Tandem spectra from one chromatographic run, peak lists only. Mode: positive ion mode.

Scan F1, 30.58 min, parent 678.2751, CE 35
247.150[17]; 313.195[3]; 331.250[3]; 348.210[3]; 397.247[3]; 414.189[27]; 415.269[13]; 432.174[100]; 459.182[4]; 511.286[2]; 642.459[3]; 643.393[3]; 660.202[54]; 661.251[5]

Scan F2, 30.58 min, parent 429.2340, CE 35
203.065[2]; 245.160[100]; 255.162[4]; 283.107[12]; 410.488[2]; 411.333[2]; 419.685[4]; 420.319[4]

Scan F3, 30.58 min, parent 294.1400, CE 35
171.151[2]; 191.162[3]; 199.079[4]; 205.176[1]; 218.990[100]; 269.861[1]; 271.325[2]; 276.228[7]; 277.140[5]; 285.129[5]

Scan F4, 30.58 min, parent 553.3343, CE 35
244.111[2]; 341.199[100]; 419.059[1]; 443.970[4]; 477.397[1]; 521.350[1]; 531.183[1]; 534.463[3]; 535.265[5]; 536.262[1]; 543.756[14]; 544.647[5]

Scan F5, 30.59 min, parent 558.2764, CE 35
227.135[3]; 245.189[1]; 345.261[3]; 356.167[1]; 374.196[100]; 411.162[2]; 539.421[3]; 540.380[4]; 549.145[1]

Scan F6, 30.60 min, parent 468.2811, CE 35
173.183[2]; 242.952[2]; 270.137[100]; 293.988[2]; 355.289[2]; 361.315[2]; 401.707[2]; 406.414[2]; 410.932[2]; 411.851[2]; 450.354[7]; 457.141[4]; 458.710[11]; 459.712[11]

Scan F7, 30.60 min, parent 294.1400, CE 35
171.021[2]; 191.135[4]; 199.070[3]; 218.981[100]; 270.222[2]; 271.252[3]; 276.206[6]; 277.122[5]; 285.099[4]

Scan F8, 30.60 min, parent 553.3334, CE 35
341.233[100]; 443.807[1]; 444.429[1]; 496.383[1]; 534.640[1]; 535.437[3]; 539.974[1]; 543.677[6]; 544.502[6]

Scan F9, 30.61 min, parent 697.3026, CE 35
336.151[17]; 403.225[16]; 421.415[20]; 447.110[23]; 449.234[17]; 465.141[50]; 532.288[23]; 550.318[39]; 560.181[23]; 578.305[77]; 584.127[17]; 635.280[18]; 679.354[100]; 680.488[16]

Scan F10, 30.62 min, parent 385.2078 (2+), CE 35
213.027[35]; 376.153[44]; 421.811[27]; 430.247[17]; 469.262[25]; 469.896[18]; 485.694[28]; 503.628[27]; 517.988[31]; 526.776[51]; 527.467[29]; 539.372[24]; 557.340[100]; 664.585[23]

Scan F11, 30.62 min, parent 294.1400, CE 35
191.099[4]; 199.003[2]; 219.038[100]; 270.890[4]; 276.156[5]; 277.124[4]; 285.069[3]

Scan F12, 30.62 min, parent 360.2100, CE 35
184.995[1]; 199.036[16]; 213.025[8]; 214.055[1]; 227.015[100]; 228.035[2]; 243.052[1]; 247.098[1]; 263.141[1]; 320.096[3]; 333.207[1]; 341.175[2]; 341.871[11]; 345.215[1]

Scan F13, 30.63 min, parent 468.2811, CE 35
243.254[4]; 270.201[100]; 344.293[6]; 361.811[3]; 387.045[5]; 401.451[4]; 402.140[4]; 418.979[5]; 424.091[7]; 450.445[12]; 455.835[5]; 458.689[16]; 459.339[10]; 460.040[11]

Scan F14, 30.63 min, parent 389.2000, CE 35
227.032[3]; 233.093[3]; 239.974[15]; 242.200[4]; 243.092[4]; 258.101[8]; 260.124[6]; 270.117[6]; 294.184[3]; 353.238[4]; 371.151[100]; 372.104[28]; 379.670[4]; 380.669[4]

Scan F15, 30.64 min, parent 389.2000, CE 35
132.074[3]; 227.108[3]; 239.983[13]; 241.046[3]; 247.171[3]; 257.184[3]; 258.091[11]; 260.212[4]; 270.082[7]; 275.203[4]; 353.192[4]; 371.175[100]; 372.184[36]; 380.214[4]

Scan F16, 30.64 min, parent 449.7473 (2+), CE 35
173.130[3]; 185.128[8]; 213.030[12]; 363.172[2]; 431.385[18]; 439.726[2]; 440.618[9]; 535.445[2]; 558.321[18]; 611.472[2]; 664.557[3]; 686.388[100]; 751.581[3]; 799.484[4]

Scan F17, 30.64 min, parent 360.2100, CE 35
120.095[3]; 199.070[14]; 212.979[7]; 227.092[100]; 228.202[4]; 247.305[3]; 282.197[3]; 334.828[4]; 336.909[5]; 337.975[5]; 341.816[12]; 343.100[3]; 350.726[5]; 351.352[4]

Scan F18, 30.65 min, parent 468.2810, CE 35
215.134[4]; 242.998[5]; 270.191[100]; 344.392[6]; 355.434[4]; 402.407[4]; 404.270[4]; 407.179[3]; 411.088[4]; 450.201[14]; 451.434[4]; 455.813[6]; 458.673[15]; 459.654[11]

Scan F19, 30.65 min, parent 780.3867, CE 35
420.255[5]; 437.288[74]; 438.292[100]; 439.353[13]; 532.365[11]; 537.380[6]; 554.314[6]; 555.405[9]; 676.301[13]; 745.364[14]; 752.566[16]; 763.440[48]; 764.470[78]; 765.452[10]

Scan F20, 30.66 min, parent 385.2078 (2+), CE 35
213.069[15]; 369.605[13]; 375.920[55]; 378.463[14]; 391.481[29]; 422.139[27]; 430.649[57]; 431.597[14]; 469.326[100]; 485.742[27]; 502.888[19]; 526.970[57]; 527.737[23]; 557.381[39]

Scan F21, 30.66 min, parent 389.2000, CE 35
132.028[5]; 240.076[8]; 242.099[4]; 243.185[4]; 258.203[6]; 260.194[6]; 270.104[5]; 274.318[3]; 275.238[4]; 353.187[3]; 354.174[3]; 371.226[100]; 372.234[39]; 380.250[4]

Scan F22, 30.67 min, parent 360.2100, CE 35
199.073[14]; 213.083[13]; 227.113[100]; 228.116[4]; 264.152[1]; 277.138[1]; 285.211[2]; 286.138[2]; 314.199[1]; 337.987[2]; 341.255[3]; 342.308[6]; 351.133[12]; 351.942[3]

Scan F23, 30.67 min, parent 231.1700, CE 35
71.913[4]; 85.881[100]; 117.938[10]; 132.019[3]; 185.018[71]; 202.133[1]; 202.879[4]; 213.025[62]

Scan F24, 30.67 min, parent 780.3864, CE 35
420.240[6]; 437.267[74]; 438.283[100]; 439.290[13]; 532.317[13]; 537.316[6]; 555.310[12]; 676.397[12]; 745.441[13]; 746.392[6]; 752.463[17]; 763.445[59]; 764.445[73]; 765.497[10]

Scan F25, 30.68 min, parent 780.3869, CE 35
225.064[2]; 243.112[3]; 332.285[3]; 340.238[2]; 419.341[7]; 437.338[100]; 536.353[6]; 554.392[12]; 647.425[3]; 657.445[2]; 671.495[2]; 675.348[8]; 744.385[6]; 762.455[37]

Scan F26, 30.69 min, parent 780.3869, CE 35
243.110[4]; 419.312[4]; 437.284[100]; 438.363[20]; 536.364[5]; 554.309[10]; 555.342[3]; 647.439[3]; 675.369[8]; 721.127[4]; 744.391[8]; 745.424[4]; 762.428[33]; 763.435[12]

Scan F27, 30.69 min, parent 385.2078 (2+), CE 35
213.025[29]; 369.286[18]; 372.723[17]; 376.050[55]; 376.816[29]; 430.463[25]; 463.232[23]; 469.457[57]; 485.725[22]; 527.076[67]; 539.350[21]; 556.545[34]; 557.341[100]; 664.291[41]

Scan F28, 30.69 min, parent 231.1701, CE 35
71.977[4]; 85.980[100]; 117.946[13]; 132.024[2]; 185.072[75]; 212.993[63]; 214.178[1]

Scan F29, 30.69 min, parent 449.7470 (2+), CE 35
173.053[2]; 185.120[7]; 187.081[3]; 213.076[13]; 318.076[2]; 401.353[2]; 431.324[12]; 440.428[5]; 441.400[1]; 558.303[22]; 686.384[100]; 687.483[8]; 751.473[2]; 799.487[4]

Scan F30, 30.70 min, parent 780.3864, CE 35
225.163[2]; 243.226[4]; 332.274[2]; 419.348[6]; 437.325[100]; 536.331[5]; 554.290[12]; 637.309[2]; 647.477[4]; 675.341[8]; 712.209[2]; 720.914[2]; 744.421[8]; 762.387[33]

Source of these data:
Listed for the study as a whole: food metagenome, blank sample
MS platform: LTQ-FT (Thermo Fisher Scientific)
Sample: organism: food metagenome; food: Natto
Dataset: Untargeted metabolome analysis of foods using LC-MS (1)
